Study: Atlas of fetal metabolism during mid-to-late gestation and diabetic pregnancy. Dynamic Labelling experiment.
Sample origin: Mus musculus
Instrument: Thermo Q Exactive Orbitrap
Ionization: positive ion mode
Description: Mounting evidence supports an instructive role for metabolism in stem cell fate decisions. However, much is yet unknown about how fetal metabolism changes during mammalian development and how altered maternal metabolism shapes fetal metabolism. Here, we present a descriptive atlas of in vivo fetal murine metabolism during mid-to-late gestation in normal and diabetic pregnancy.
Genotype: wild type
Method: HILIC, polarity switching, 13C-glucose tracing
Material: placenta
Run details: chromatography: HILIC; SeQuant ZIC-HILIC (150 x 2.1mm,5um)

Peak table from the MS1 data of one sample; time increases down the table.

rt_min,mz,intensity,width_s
11.26,140.0369,6.0e3,38
11.26,300.1909,3.3e3,20
11.31,459.6152,1.8e4,17
11.31,213.1202,9.9e3,24
11.31,434.9832,7.8e3,14
11.31,250.9990,2.5e3,24
11.31,110.1046,2.3e3,31
11.37,405.0076,2.4e4,17
11.37,155.0785,1.4e4,24
11.37,177.0605,1.1e4,24
11.37,603.0208,9.5e3,13
11.37,598.0654,8.7e3,17
11.37,163.1072,6.5e3,31
11.37,217.0528,5.3e3,17
11.37,158.0960,2.4e3,38
11.43,523.9957,7.1e4,17
11.43,499.0778,2.4e4,17
11.43,279.6850,2.1e4,20
11.43,545.9775,1.9e4,17
11.43,567.9593,1.3e4,17
11.43,589.9419,7.1e3,14
11.43,70.0656,6.3e3,27
11.43,162.9065,2.9e3,27
11.43,137.0706,2.4e3,17
11.43,155.1174,2.1e3,27
11.48,116.1069,1.2e4,34
11.48,145.1331,1.1e4,24
11.48,239.1127,1.1e4,17
11.54,341.0018,1.8e4,14
11.54,138.0545,6.9e3,142
11.54,292.0343,3.0e3,45
11.54,827.9171,2.5e3,17
11.60,292.8749,4.6e3,58
11.60,105.0699,2.2e3,55
11.66,288.2269,1.2e4,17
11.66,350.2268,4.3e3,17
11.66,398.8383,3.6e3,55
11.66,304.8803,3.3e3,86
11.66,369.0215,2.9e3,109
11.66,621.1889,2.9e3,28
